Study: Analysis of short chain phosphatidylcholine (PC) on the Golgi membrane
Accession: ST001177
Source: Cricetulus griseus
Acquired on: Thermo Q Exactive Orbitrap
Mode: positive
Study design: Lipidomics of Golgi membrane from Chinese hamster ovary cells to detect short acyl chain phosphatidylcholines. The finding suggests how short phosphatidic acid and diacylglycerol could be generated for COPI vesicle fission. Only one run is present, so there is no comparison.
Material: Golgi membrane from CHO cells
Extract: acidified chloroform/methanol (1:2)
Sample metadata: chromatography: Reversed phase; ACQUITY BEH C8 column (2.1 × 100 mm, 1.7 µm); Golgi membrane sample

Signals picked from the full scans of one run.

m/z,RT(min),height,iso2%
852.639,19.03,6.5e5,-
815.300,19.03,6.2e5,-
825.620,19.03,3.4e5,-
928.708,19.06,3.3e6,-
565.519,19.06,2.8e6,-
837.673,19.06,1.9e6,-
806.605,19.06,1.6e6,-
550.217,19.06,1.3e6,-
299.258,19.06,1.2e6,-
503.518,19.06,1.0e6,-
983.872,19.06,7.2e5,-
494.501,19.06,3.5e5,-
809.649,19.08,4.4e6,-
337.273,19.08,3.2e6,-
490.461,19.08,2.7e6,-
872.636,19.08,2.7e6,-
327.289,19.08,2.4e6,-
521.529,19.08,1.8e6,-
538.556,19.08,1.7e6,-
661.612,19.08,1.6e6,-
463.487,19.08,1.2e6,-
862.667,19.08,1.2e6,-
605.624,19.08,1.1e6,-
745.622,19.08,1.1e6,-
365.305,19.08,9.9e5,-
616.509,19.08,9.0e5,-
361.310,19.08,8.3e5,-
449.471,19.08,6.2e5,-
633.581,19.08,5.4e5,-
744.590,19.10,5.2e6,-
782.606,19.10,5.2e6,-
791.687,19.10,2.9e6,-
533.529,19.10,2.9e6,-
628.553,19.10,2.4e6,-
868.679,19.10,2.0e6,-
549.524,19.10,1.8e6,-
642.579,19.10,1.7e6,-
769.425,19.10,1.7e6,-
830.661,19.10,1.2e6,-
669.625,19.10,1.1e6,-
860.647,19.10,9.0e5,-
659.597,19.10,8.2e5,-
567.534,19.10,6.6e5,-
740.640,19.10,6.3e5,-
652.587,19.13,3.2e6,-
363.289,19.13,2.4e6,-
325.273,19.13,1.6e6,-
493.498,19.13,1.4e6,-
647.561,19.13,1.3e6,-
612.609,19.13,1.2e6,-
353.305,19.13,1.1e6,-
282.279,19.13,5.7e5,-
675.664,19.13,5.7e5,-
812.655,19.13,5.6e5,-
556.566,19.13,5.4e5,-
790.561,19.13,4.0e5,-
283.206,19.15,2.7e6,-
670.186,19.15,2.7e6,51
668.594,19.15,2.3e6,-
820.657,19.15,2.1e6,-
593.598,19.15,2.0e6,-
503.352,19.15,1.5e6,-
282.197,19.15,1.3e6,-
637.306,19.15,1.1e6,-
338.260,19.15,9.3e5,-
447.289,19.15,9.1e5,-
610.592,19.15,8.1e5,-
369.372,19.15,6.8e5,-
267.174,19.15,6.5e5,-
617.550,19.17,2.4e6,-
531.408,19.17,1.6e6,-
559.414,19.17,1.3e6,-
339.268,19.17,1.3e6,-
627.491,19.17,1.1e6,-
586.593,19.17,9.5e5,-
279.101,19.17,8.0e5,-
864.683,19.17,7.3e5,-
251.923,19.17,4.2e5,-
753.428,19.20,4.4e6,-
340.004,19.20,2.1e6,-
385.273,19.20,1.7e6,-
351.362,19.20,1.6e6,-
389.211,19.20,1.4e6,-
445.274,19.20,1.2e6,-
708.372,19.20,1.2e6,-
838.665,19.20,1.0e6,-
262.253,19.20,8.3e5,-
600.593,19.20,7.6e5,-
855.457,19.20,7.5e5,-
575.539,19.20,5.9e5,-
333.351,19.20,5.4e5,-
630.465,19.20,4.2e5,-
681.651,19.20,4.2e5,-
596.597,19.22,2.8e6,-
389.304,19.22,2.2e6,-
552.571,19.22,2.1e6,-
725.311,19.22,1.8e6,-
512.197,19.22,1.6e6,-
809.662,19.22,1.4e6,-
670.577,19.22,1.3e6,-
507.513,19.22,1.2e6,-
277.086,19.22,1.1e6,-
333.148,19.22,1.0e6,-
653.549,19.22,9.2e5,-
501.336,19.22,8.9e5,-
557.399,19.22,8.6e5,-
285.242,19.22,7.8e5,-
826.630,19.22,7.0e5,-
325.310,19.22,4.4e5,-
501.503,19.22,4.2e5,-
465.466,19.22,4.2e5,-
461.472,19.22,3.9e5,-
517.497,19.22,3.7e5,-
826.667,19.25,3.8e6,-
666.639,19.25,3.2e6,-
823.665,19.25,2.9e6,-
572.561,19.25,2.8e6,-
619.527,19.25,2.8e6,-
874.667,19.25,2.7e6,-
960.735,19.25,2.6e6,-
366.139,19.25,2.5e6,-
690.602,19.25,2.5e6,-
770.605,19.25,2.3e6,-
670.445,19.25,1.5e6,-
796.666,19.25,1.3e6,-
661.440,19.25,1.2e6,-
942.725,19.25,1.2e6,-
655.565,19.25,1.2e6,-
789.620,19.25,1.1e6,-
833.709,19.25,1.1e6,-
517.535,19.25,9.3e5,-
575.502,19.25,8.3e5,-
788.615,19.25,7.0e5,-
672.592,19.25,6.6e5,-
685.623,19.25,6.6e5,-
599.552,19.25,5.5e5,-
435.456,19.25,5.1e5,-
464.490,19.25,4.9e5,-
499.488,19.25,4.6e5,-
515.519,19.25,4.0e5,-
749.433,19.27,4.9e6,-
656.596,19.27,2.1e6,-
535.545,19.27,2.0e6,-
547.545,19.27,1.4e6,-
732.587,19.27,1.3e6,-
570.581,19.27,1.0e6,-
256.263,19.27,8.7e5,-
265.252,19.27,5.5e5,-
608.598,19.29,3.0e6,-
596.562,19.29,2.4e6,-
661.517,19.29,2.2e6,-
626.609,19.29,1.7e6,-
268.299,19.29,1.1e6,-
902.698,19.29,4.4e5,-
669.176,19.32,5.2e6,46
361.273,19.32,4.9e6,-
266.284,19.32,3.8e6,-
221.084,19.32,3.3e6,-
285.009,19.32,3.2e6,-
225.043,19.32,3.1e6,-
387.289,19.32,2.6e6,-
684.679,19.32,2.5e6,-
239.094,19.32,2.5e6,-
649.577,19.32,2.3e6,-
601.517,19.32,2.2e6,-
651.144,19.32,2.2e6,-
281.050,19.32,2.1e6,-
311.258,19.32,1.7e6,-
683.714,19.32,1.6e6,-
653.145,19.32,1.6e6,-
489.055,19.32,1.6e6,-
652.146,19.32,1.6e6,-
477.503,19.32,1.5e6,-
646.577,19.32,1.2e6,-
400.984,19.32,1.2e6,-
825.697,19.32,1.1e6,-
286.009,19.32,6.2e5,-
302.491,19.32,4.5e5,-
299.061,19.34,4.0e6,-
671.561,19.34,3.5e6,-
624.591,19.34,2.3e6,-
622.578,19.34,2.2e6,-
832.622,19.34,1.4e6,-
678.604,19.34,9.1e5,-
310.310,19.34,7.4e5,-
820.662,19.36,4.9e6,-
850.667,19.36,4.6e6,-
618.619,19.36,4.3e6,-
848.687,19.36,4.2e6,-
551.539,19.36,3.8e6,-
760.614,19.36,3.6e6,-
844.680,19.36,3.4e6,-
870.694,19.36,2.8e6,-
806.685,19.36,2.5e6,-
772.657,19.36,2.0e6,-
790.666,19.36,1.8e6,-
804.264,19.36,1.3e6,-
548.548,19.36,1.0e6,-
839.606,19.36,9.1e5,-
365.304,19.39,2.8e6,-
327.289,19.39,1.9e6,-
593.550,19.39,1.7e6,-
569.549,19.39,1.5e6,-
610.614,19.39,1.1e6,-
697.363,19.39,8.6e5,-
545.529,19.39,7.9e5,-
269.226,19.41,1.7e6,-
853.655,19.41,9.7e5,-
831.711,19.41,9.3e5,-
816.322,19.41,7.9e5,-
203.923,19.44,1.2e6,-
834.636,19.44,8.4e5,-
204.173,19.44,6.0e5,-
802.633,19.46,4.6e6,-
607.621,19.46,3.2e6,-
686.585,19.46,2.7e6,-
808.622,19.46,2.7e6,-
586.592,19.46,2.6e6,-
828.646,19.46,2.5e6,-
797.455,19.46,2.4e6,-
874.653,19.46,2.1e6,-
256.263,19.46,1.7e6,-
566.587,19.46,1.6e6,-
853.622,19.46,1.6e6,-
619.566,19.46,1.5e6,-
692.618,19.46,1.5e6,-
577.556,19.46,1.5e6,-
860.691,19.46,1.3e6,-
282.279,19.46,1.3e6,-
701.619,19.46,1.2e6,-
654.602,19.46,1.1e6,-
512.504,19.46,9.8e5,-
531.550,19.46,8.1e5,-
996.734,19.46,7.1e5,-
658.649,19.46,6.9e5,-
257.266,19.46,6.1e5,-
684.650,19.46,5.9e5,-
653.505,19.46,5.5e5,-
522.532,19.46,5.2e5,-
487.487,19.46,4.7e5,-
815.095,19.46,3.5e5,-
644.594,19.48,4.8e6,-
561.561,19.48,3.0e6,-
773.653,19.48,2.3e6,-
855.701,19.48,1.4e6,-
933.649,19.48,1.2e6,-
660.569,19.48,1.0e6,-
780.627,19.48,1.0e6,-
680.620,19.48,9.4e5,-
772.621,19.48,9.3e5,-
595.566,19.48,9.0e5,-
744.172,19.48,9.0e5,-
353.304,19.48,7.6e5,-
513.505,19.48,6.2e5,-
682.597,19.48,6.0e5,-
619.641,19.48,4.4e5,-
478.507,19.48,3.7e5,-
363.289,19.48,3.6e5,-
449.472,19.48,3.4e5,-
820.702,19.51,1.7e6,-
838.717,19.51,1.3e6,-
517.534,19.51,1.1e6,-
654.640,19.51,9.0e5,-
745.172,19.51,7.1e5,-
883.491,19.51,5.2e5,-
714.250,19.51,4.8e5,-
623.503,19.53,2.4e6,-
623.001,19.53,1.7e6,-
698.220,19.53,1.7e6,55
415.670,19.53,1.6e6,-
656.634,19.53,1.2e6,-
703.696,19.53,4.9e5,-
804.684,19.55,4.6e6,-
379.393,19.55,1.6e6,-
736.401,19.55,1.1e6,-
397.404,19.55,5.3e5,-
226.198,19.55,4.8e5,-
575.539,19.55,3.4e5,-
781.459,19.58,5.0e6,9
340.004,19.58,2.1e6,-
667.522,19.58,1.4e6,-
866.697,19.58,7.8e5,-
614.622,19.58,6.9e5,-
664.696,19.58,6.2e5,-
361.383,19.58,5.7e5,-
702.621,19.58,5.2e5,-
615.572,19.58,3.9e5,-
661.648,19.58,3.8e5,-
642.603,19.60,2.9e6,-
630.465,19.60,1.4e6,-
647.671,19.60,1.4e6,-
774.675,19.60,9.1e5,-
603.571,19.60,7.1e5,-
532.411,19.60,6.0e5,-
717.713,19.60,5.0e5,-
476.306,19.60,3.7e5,-
575.576,19.63,4.1e6,-
662.645,19.63,3.6e6,-
580.602,19.63,3.4e6,15
967.880,19.63,2.8e6,28
624.237,19.63,2.4e6,38
563.576,19.63,2.4e6,-
549.561,19.63,2.2e6,-
268.300,19.63,2.1e6,-
856.714,19.63,2.1e6,20
647.558,19.63,1.5e6,-
673.574,19.63,1.4e6,-
545.566,19.63,1.4e6,-
850.654,19.63,1.3e6,-
824.692,19.63,1.1e6,-
526.521,19.63,1.1e6,-
574.401,19.63,1.0e6,-
527.520,19.63,9.9e5,-
904.714,19.63,9.2e5,-
947.912,19.63,7.4e5,-
681.583,19.63,7.4e5,-
983.873,19.63,6.8e5,-
769.423,19.63,6.8e5,-
621.638,19.63,6.6e5,-
682.584,19.63,5.6e5,-
614.468,19.63,5.5e5,-
614.607,19.63,5.2e5,-
574.594,19.63,4.9e5,-
646.614,19.63,4.8e5,-
613.799,19.63,4.7e5,-
501.503,19.63,4.5e5,-
574.564,19.63,4.2e5,-
529.535,19.63,4.1e5,-
529.461,19.63,4.0e5,-
461.472,19.63,3.9e5,-
517.498,19.63,3.7e5,-
539.519,19.63,3.4e5,-
701.680,19.63,3.4e5,-
536.577,19.63,3.4e5,-
800.689,19.65,4.5e6,15
777.465,19.65,3.9e6,-
658.611,19.65,3.8e6,-
668.655,19.65,2.6e6,-
626.609,19.65,1.8e6,-
505.534,19.65,1.7e6,-
600.610,19.65,1.3e6,-
367.226,19.65,1.2e6,-
395.352,19.65,1.2e6,-
674.581,19.65,1.2e6,-
629.549,19.65,9.8e5,-
624.593,19.65,9.1e5,-
369.336,19.65,8.8e5,-
598.614,19.65,8.8e5,-
874.707,19.65,8.0e5,-
601.592,19.65,7.4e5,-
553.536,19.65,6.6e5,-
555.514,19.65,5.9e5,-
559.546,19.65,5.6e5,-
529.498,19.65,5.4e5,-
492.522,19.65,4.4e5,-
651.590,19.65,4.3e5,-
603.644,19.65,4.2e5,-
479.482,19.65,4.0e5,-
689.680,19.65,3.9e5,-
242.248,19.65,3.8e5,-
666.641,19.65,3.8e5,-
669.333,19.65,3.7e5,-
867.639,19.65,3.4e5,-
744.207,19.67,1.2e6,55
696.614,19.67,8.9e5,-
587.577,19.67,7.1e5,-
475.487,19.67,4.6e5,-
531.514,19.67,4.2e5,-
585.559,19.67,3.4e5,-
694.635,19.70,4.4e6,15
659.595,19.70,2.9e6,-
617.587,19.70,2.0e6,-
916.708,19.70,1.4e6,-
628.625,19.70,1.2e6,-
383.331,19.70,9.9e5,-
669.538,19.70,7.1e5,-
552.536,19.70,6.8e5,-
385.346,19.70,4.6e5,-
898.726,19.70,4.6e5,-
656.656,19.70,4.4e5,-
311.258,19.70,4.3e5,-
520.554,19.70,4.3e5,-
675.666,19.70,4.2e5,-
683.598,19.70,3.7e5,-
786.637,19.72,3.2e6,30
393.336,19.72,2.9e6,-
594.618,19.72,2.6e6,-
961.818,19.72,2.4e6,-
814.676,19.72,2.0e6,-
612.630,19.72,1.8e6,-
826.714,19.72,1.8e6,14
808.703,19.72,1.7e6,17
848.695,19.72,1.5e6,-
880.716,19.72,1.5e6,-
635.596,19.72,1.5e6,-
715.591,19.72,1.4e6,-
872.710,19.72,1.1e6,-
737.574,19.72,1.1e6,-
564.580,19.72,1.0e6,-
579.571,19.72,9.8e5,-
